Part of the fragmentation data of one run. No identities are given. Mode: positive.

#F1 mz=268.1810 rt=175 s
74.0970	100
195.0917	47
268.1807	14
175.1230	12
196.0953	3
75.1002	2

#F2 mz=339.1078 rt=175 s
177.0545	100
145.0283	36
81.0339	14
109.0286	7
85.0289	6
114.0913	6
194.0919	5
69.0341	5
69.0705	5
178.0582	4
156.0768	3
117.0333	3
254.1138	3
81.0703	3
121.1009	3
95.0860	2

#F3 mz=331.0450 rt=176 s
299.0183	100
331.0442	59
316.0209	52
271.0233	16
300.0223	10
315.0133	7
317.0244	4
253.0132	3

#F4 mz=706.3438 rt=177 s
167.0701	100
211.0962	27
181.0857	26
209.0806	16
149.0595	13
193.0858	11
177.0544	11
168.0733	4
153.0909	4
178.0622	3
121.0648	3
93.0338	3
192.0779	2
151.0751	2

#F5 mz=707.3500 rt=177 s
167.0701	100
211.0963	26
181.0857	26
149.0596	13
209.0807	13
177.0544	12
168.0735	12
193.0857	12
212.0999	4
153.0909	4
121.0648	4
178.0616	3
93.0338	3
182.0891	3
192.0778	3
191.0700	2

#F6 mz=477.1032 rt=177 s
345.0603	100
330.0366	21
314.0416	14
313.0343	13
346.0636	12
331.0405	2
73.0290	2
114.0915	2

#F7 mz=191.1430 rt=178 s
133.1011	100
191.1429	74
173.1324	53
107.0858	43
121.1013	35
109.1013	32
149.1324	29
69.0340	22
131.0855	22
147.1167	13
135.0803	13
145.1011	12
158.1089	11
81.0703	10
69.0704	10
95.0858	10
105.0701	9
137.0960	9
71.0497	8
163.1481	8
93.0702	8
135.1167	7

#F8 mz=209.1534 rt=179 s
109.0649	100
151.1116	45
191.1427	43
135.0803	29
203.9380	24
123.0800	22
133.1011	19
107.0858	19
69.0704	15
109.1013	14
121.1013	14
173.1322	13
149.1324	12
209.1531	12
95.0858	11
137.0959	11
71.0497	9
57.0705	9
185.9274	9
149.0962	8
131.0852	7
83.0496	7

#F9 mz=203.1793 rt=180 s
203.1793	100
147.1166	69
95.0859	54
107.0857	38
109.1013	36
81.0702	31
133.1012	29
121.1014	24
119.0856	21
161.1324	21
105.0701	20
93.0702	17
84.9601	13
123.1168	12
69.0705	11
63.9615	10
63.9577	10
135.1166	8
91.0544	7
175.1477	6
67.0546	6
148.1199	5

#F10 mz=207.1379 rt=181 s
163.1115	100
121.0648	45
133.0647	31
69.0340	22
207.1377	18
119.0492	17
147.0439	16
149.0959	14
123.0804	13
175.0387	12
55.0549	9
189.1273	8
184.9693	7
91.0546	7
121.1012	7
164.1149	6
135.0802	6
109.0648	5
105.0702	5
107.0858	5
119.0857	5
145.1008	4

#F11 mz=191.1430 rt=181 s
191.1426	100
133.1010	88
173.1320	57
107.0856	50
109.1012	47
121.1011	38
135.0801	34
149.1322	30
131.0852	28
69.0340	23
81.0703	18
95.0857	15
147.1163	14
145.1011	13
105.0700	13
93.0700	12
149.0961	12
123.0803	12
107.0491	12
69.0704	11
135.1165	11
79.0547	11

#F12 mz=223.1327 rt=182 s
223.1323	100
125.0960	38
205.1221	36
85.0287	34
163.1117	25
99.0443	24
137.0958	22
62.0190	20
155.9744	18
135.0802	17
177.1272	17
71.0497	16
123.0807	13
139.1118	13
135.1166	12
93.0701	11
159.1164	11
107.0855	10
177.9556	10
149.0956	10
165.0911	10
145.1012	9

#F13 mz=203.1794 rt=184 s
203.1792	100
147.1166	42
95.0858	42
107.0857	37
109.1013	28
81.0703	26
121.1012	26
93.0702	15
133.1011	14
161.1323	13
119.0856	12
105.0701	11
123.1169	11
175.1477	6
67.0548	5
84.9602	5
135.1166	4
79.0546	4
69.0704	3
91.0545	3
148.1202	2
108.0889	2

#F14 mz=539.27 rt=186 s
193.0857	100
161.0595	41
194.0892	20
133.0648	11
162.0627	7
105.0701	6
165.0910	4
192.0778	4
209.0807	4
150.0674	3
181.0857	3
178.0626	3
63.9492	2

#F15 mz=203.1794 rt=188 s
147.1167	100
203.1793	84
81.0703	49
95.0859	39
133.1012	37
105.0701	30
119.0856	30
161.1324	29
109.1014	28
107.0858	24
121.1013	20
93.0702	13
69.0704	12
123.1170	10
91.0545	9
175.1485	8
186.1027	8
148.1201	7
84.9601	7
67.0547	6
135.1167	6
134.1045	4

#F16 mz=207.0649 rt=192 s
119.0492	100
147.0438	88
175.0387	84
91.0545	38
207.0649	17
184.9688	13
157.0394	11
179.0700	10
192.0418	7
115.9641	6
148.0474	6
176.0424	5
149.0960	5
120.0526	5
164.0464	5
107.0856	3
95.0857	3
147.1167	3
123.0802	3
65.8893	2

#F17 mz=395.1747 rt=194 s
98.0965	100
311.1164	51
182.1535	16
312.1196	4
99.0998	3
395.1732	2
294.0896	2

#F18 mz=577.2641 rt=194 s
207.0647	100
175.0383	51
133.1007	9
177.0533	6
88.0508	5
137.0959	5
293.3451	5
114.0915	5
403.8088	4
174.9434	4
93.8568	4
336.2214	4

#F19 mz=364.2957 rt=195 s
60.0562	100
107.0855	41
93.0701	40
85.0651	30
135.1160	24
212.1750	22
194.1644	19
364.2939	14
81.0702	12
72.0560	12
95.0858	9
109.1014	9
153.0184	8
69.0703	5
97.0648	4
79.0546	3
346.2862	3
114.0914	3
142.0973	3
67.0549	3
210.1589	2
271.8102	2

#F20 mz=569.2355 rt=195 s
569.2304	100
379.0984	25
377.0815	7
114.0909	5
216.0385	2
389.2253	2
319.0782	1
375.1763	1
88.0509	1
283.2551	1
484.9255	1
227.1717	1
184.2290	1
173.9066	1
510.2937	1
113.1002	1
75.0161	1

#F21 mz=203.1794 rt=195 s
203.1790	100
147.1165	55
95.0857	54
107.0856	37
81.0702	35
109.1012	33
121.1011	27
133.1009	22
161.1321	18
119.0856	17
105.0698	17
93.0702	15
123.1168	10
84.9601	8
69.0703	6
135.1165	6
67.0546	6
175.1476	5
79.0545	4
91.0545	3
55.0547	3
96.0890	2

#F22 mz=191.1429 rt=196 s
191.1426	100
107.0856	79
121.1012	54
109.1012	51
173.1322	45
133.1011	41
131.0853	33
147.1166	28
71.0497	27
81.0702	21
135.0804	21
105.0698	21
149.1320	18
93.0700	16
67.0548	16
145.1006	15
123.0804	15
107.0492	14
121.0646	12
85.0653	12
79.0546	12
158.1087	11

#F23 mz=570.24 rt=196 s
570.2328	100
379.0994	50
114.0912	9
377.0847	8
380.1021	8
556.9428	6
250.2210	5
153.0184	5
414.5059	5
354.7904	5
58.0376	4

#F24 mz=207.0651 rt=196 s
119.0491	100
147.0438	90
175.0386	77
91.0545	41
207.0648	29
192.0414	18
184.9689	16
115.9640	12
157.0390	11
179.0700	8
176.0424	6
149.0958	6
120.0523	5
148.0469	5
95.0860	5
123.0802	5
105.0700	4
161.1326	4
147.1168	4
119.0853	3
107.0859	3
164.0464	3

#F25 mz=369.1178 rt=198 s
207.0649	100
175.0387	94
81.0338	27
147.0439	24
119.0493	17
109.0285	13
85.0288	9
69.0339	8
208.0685	7
177.0549	6
114.0914	6
69.0703	6
176.0415	4
145.0290	4
99.0441	3
91.0546	3
95.0861	2

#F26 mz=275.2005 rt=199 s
133.1009	100
275.1997	89
105.0700	75
147.1166	71
119.0856	69
107.0856	43
93.0701	40
67.0547	40
138.1021	37
81.0704	34
91.0545	33
95.0856	33
145.1006	30
92.9828	29
69.0703	25
109.1013	24
121.1009	22
79.0545	22
131.0854	20
149.0959	17
161.1322	17
159.1163	17

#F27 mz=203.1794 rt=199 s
203.1791	100
147.1165	68
95.0857	58
109.1012	41
81.0702	38
105.0700	31
107.0855	30
133.1009	29
119.0856	24
121.1011	21
161.1318	21
84.9599	16
93.0702	13
123.1167	11
69.0701	7
135.1171	6
175.1479	4
55.0547	4
67.0545	3
161.0955	3
145.1008	3
131.0850	3

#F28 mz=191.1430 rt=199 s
135.0802	100
191.1425	74
107.0856	50
173.1322	33
121.1012	30
95.0858	25
133.1012	22
81.0703	20
131.0854	20
109.1013	19
145.1011	18
105.9629	15
105.0697	15
149.1319	13
147.1164	13
69.0702	13
95.0492	12
93.0700	12
149.0955	12
135.1163	11
79.0544	6
61.0112	5

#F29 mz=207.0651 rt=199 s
119.0491	100
147.0437	87
175.0386	84
91.0545	39
207.0648	25
192.0414	18
184.9688	14
115.9643	14
157.0392	12
179.0700	10
176.0418	5
148.0476	5
164.0466	4
149.0963	4
123.0803	3
133.9743	3

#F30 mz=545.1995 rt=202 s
545.1984	100
207.0995	7
361.0889	4
191.1420	2
177.0547	2
287.0548	2
121.1005	2
89.0602	2
392.0438	2
323.1839	2
187.1117	2

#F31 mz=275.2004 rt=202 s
133.1010	100
119.0855	92
275.1999	89
105.0700	72
147.1166	71
91.0545	44
81.0702	44
107.0857	44
95.0858	43
145.1009	38
93.0702	35
69.0704	30
67.0547	30
55.0549	28
109.1013	27
79.0547	26
121.1008	24
159.1166	22
131.0854	19
83.0860	19
149.0961	18
135.1170	18

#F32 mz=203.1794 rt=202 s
203.1791	100
147.1165	100
95.0858	48
109.1013	36
133.1010	35
107.0857	34
105.0700	32
119.0855	25
121.1012	25
161.1322	23
81.0703	22
175.1479	14
93.0701	13
69.0704	10
91.0545	8
135.1165	6
148.1197	6
67.0547	6
123.1168	5
83.0858	4
55.0548	4
84.9598	4

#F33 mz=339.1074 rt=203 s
177.0543	100
145.0282	40
81.0340	14
109.0286	8
85.0288	7
178.0577	5
69.0339	4
69.0702	4
127.0390	2

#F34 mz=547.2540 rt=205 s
177.0542	100
145.0285	25
133.1011	12
191.1431	4
114.0915	3
137.0958	3
178.0578	3
149.1313	2
332.1532	2
124.1014	2
84.1045	2
167.0703	2
60.0681	2

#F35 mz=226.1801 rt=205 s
180.1745	100
83.0859	85
95.0858	62
81.0703	60
163.1479	57
97.1015	54
107.0857	50
121.1012	43
69.0704	38
226.1796	36
93.0702	31
57.0705	24
55.0549	23
97.0649	22
100.0761	22
67.0548	22
109.1014	19
181.1584	18
124.1120	18
71.0861	17
111.0807	17
138.1275	13

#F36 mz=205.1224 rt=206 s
145.1010	100
147.0802	76
163.1115	67
119.0855	30
121.1013	24
187.1120	14
105.0699	13
205.1224	12
159.1163	10
146.1042	9
81.0702	9
93.0700	8
117.0697	7
113.9638	6
107.0858	6
71.0495	6
109.0650	6
148.0835	5
95.0857	5
121.0645	5
135.0801	3
135.1167	3

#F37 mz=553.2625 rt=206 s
469.2041	100
553.2596	51
333.0786	28
470.2067	15
337.1607	10
193.0855	8
421.2183	7
138.0660	5
317.0831	2

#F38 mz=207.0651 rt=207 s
119.0491	100
147.0437	86
175.0387	76
91.0545	35
207.0649	25
192.0414	15
69.0340	15
184.9693	14
179.0699	12
157.0391	11
115.9642	11
163.1118	7
177.1268	7
176.0422	6
149.0959	5
105.0701	5
148.0473	5
120.0524	4
189.1269	4
119.0854	4
107.0857	4
93.0702	4

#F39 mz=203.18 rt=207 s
203.1791	100
147.1165	60
95.0857	59
109.1013	48
107.0857	36
81.0703	32
133.1010	32
161.1325	28
105.0701	23
121.1012	22
119.0854	20
93.0701	15
84.9600	14
175.1477	10
123.1167	10
69.0702	8
67.0548	7
79.0546	6
180.9840	4
91.0544	3
160.1207	3
135.1162	3

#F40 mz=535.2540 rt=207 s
153.0179	100
203.1788	29
95.0857	5
201.1648	5
154.0216	5
81.0701	5
231.1748	4
147.1162	4
121.1013	4
114.0914	3
463.8213	3
122.8546	3
105.0701	3
153.9533	3
261.1826	3
386.6856	3
501.8606	3
241.2315	3
269.8509	3
122.0011	3

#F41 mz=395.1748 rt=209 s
98.0966	100
311.1165	54
182.1537	18
312.1192	5
140.1177	5
96.0811	3
395.1730	3

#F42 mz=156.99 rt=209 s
115.9641	100
125.0024	73
106.9921	57
74.9380	31
97.0078	24
133.9744	19
126.9552	11
78.9974	11
92.9483	10
53.9397	8
110.0715	7
133.9499	5
113.9636	5
72.9376	4
144.9656	4
114.9653	3
73.9380	3
142.0775	3
151.9606	2

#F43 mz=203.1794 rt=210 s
203.1790	100
147.1165	63
95.0858	56
109.1012	46
107.0857	33
81.0703	33
105.0700	26
133.1011	26
121.1010	23
161.1323	20
119.0858	18
93.0700	12
84.9599	11
123.1166	9
69.0702	9
67.0546	6
91.0544	4
175.1487	4
96.0894	3
135.1166	3
148.1199	3
145.1010	2

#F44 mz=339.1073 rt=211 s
177.0542	100
145.0282	40
81.0338	15
109.0285	7
69.0339	6
85.0286	6
255.0996	5
121.1007	4
117.0335	4
69.0703	4
99.0444	3
178.0576	2

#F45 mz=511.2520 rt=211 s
335.0941	100
511.2499	37
333.0777	18
336.0967	6
203.0522	5
121.1009	3
275.0735	3

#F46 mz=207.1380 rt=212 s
109.0649	100
111.0806	83
207.1376	61
189.1273	52
184.9690	51
147.1166	49
115.9641	43
119.0492	41
147.0437	40
149.0958	39
175.0384	36
151.0751	35
165.1269	34
107.0856	29
123.0805	28
121.1014	25
119.0857	24
171.1159	23
97.0651	23
161.1322	21
95.0494	20
123.1172	20

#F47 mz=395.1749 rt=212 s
98.0966	100
311.1164	52
182.1537	19
312.1193	4
99.1000	4
96.0808	3

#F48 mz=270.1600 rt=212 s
202.0971	100
201.0893	21
69.0704	19
203.1007	6

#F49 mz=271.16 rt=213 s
202.0970	100
201.0893	21
203.1005	21
69.0704	18
174.1021	2

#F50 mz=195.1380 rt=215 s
81.0703	100
93.0702	65
135.1166	64
67.0548	51
133.1009	44
107.0858	39
95.0857	38
91.0545	31
195.1377	29
79.0547	27
159.1169	27
149.1322	25
118.9248	21
69.0704	19
90.9481	19
177.1268	18
81.0338	17
177.0548	16
131.0852	16
117.0702	16
83.0496	15
97.0652	15

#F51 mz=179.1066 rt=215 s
133.1011	100
179.1064	69
161.0959	67
107.0857	58
93.0702	33
121.0648	20
174.9847	17
155.9743	17
105.0702	16
134.9558	15
150.9511	11
119.0854	10
81.0703	8
161.1322	8
95.0858	8
91.0545	8
152.9666	7
135.1168	7
102.9484	6
134.1043	6
59.0496	6
137.0595	5

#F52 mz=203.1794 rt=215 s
147.1166	100
203.1790	75
95.0859	49
133.1011	46
81.0703	42
109.1014	37
119.0857	34
105.0703	30
84.9599	29
174.1026	27
161.1326	27
107.0858	27
121.1012	19
69.0704	15
123.1168	13
93.0701	12
67.0547	6
175.1479	5
175.1066	5
55.0548	5
148.1205	5
102.9707	4

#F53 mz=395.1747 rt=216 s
98.0966	100
311.1168	54
182.1537	15
312.1184	4
99.1001	2
85.0652	2

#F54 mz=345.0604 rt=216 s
313.0337	100
330.0363	90
345.0597	67
314.0386	12
315.0128	11
285.0389	10
138.0673	10
331.0398	9
137.0596	7
69.0702	4
329.0289	4
301.0337	3
312.0260	3
217.0856	3
124.0869	3
123.0440	2

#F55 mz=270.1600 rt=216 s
202.0972	100
201.0894	20
69.0704	16
203.1005	6

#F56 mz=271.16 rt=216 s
202.0971	100
69.0704	22
203.1006	20
201.0893	19
174.1024	3

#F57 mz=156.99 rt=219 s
115.9641	100
125.0025	59
106.9921	47
74.9380	31
133.9745	23
97.0079	19
92.9484	9
78.9974	9
126.9553	8
53.9397	6
110.0716	5
133.9501	5
72.9376	5
113.9637	4
114.9645	4
144.9658	3
142.0776	3
116.9731	3

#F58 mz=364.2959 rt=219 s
364.2956	100
210.1600	93
228.1704	66
69.0705	30
60.0562	29
81.0703	24
84.0561	19
346.2846	14
107.0856	10
212.1755	10
95.0856	9
93.0700	9
211.1634	3
142.0969	3
72.0560	3
109.1007	3
145.1015	3
212.1563	3
194.8203	2
121.1012	2
323.7929	2
109.1449	2

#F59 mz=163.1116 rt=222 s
107.0858	100
135.1168	95
163.1116	78
145.1011	45
121.1013	40
93.0702	35
119.0857	13
69.0341	13
113.9639	13
105.0701	11
84.9602	10
91.0546	6
135.0806	6
136.1200	6
79.0547	5
121.0649	5
117.0700	5
108.0892	4
83.0497	4
130.0777	4
81.0702	3
131.9741	3

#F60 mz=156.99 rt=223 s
115.9643	100
125.0026	59
106.9923	49
74.9381	30
133.9746	20
97.0079	18
92.9485	11
78.9976	9
126.9555	8
53.9398	7
110.0716	7
133.9502	5
113.9641	5
114.9665	4
72.9378	4
144.9658	3
142.0775	2
73.9381	2

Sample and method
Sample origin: Euphorbiaceae
MS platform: Q-Exactive Plus
Preparation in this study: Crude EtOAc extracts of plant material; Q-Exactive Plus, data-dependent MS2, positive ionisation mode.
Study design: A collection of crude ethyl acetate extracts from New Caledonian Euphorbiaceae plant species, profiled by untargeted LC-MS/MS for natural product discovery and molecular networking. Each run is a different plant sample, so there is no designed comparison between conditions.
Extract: ethyl acetate
Method: Q-Exactive Plus, ddMS2, positive mode
Material: plant crude extract
Setting: New Caledonia
Title: New Caledonian Euphorbiaceae part1
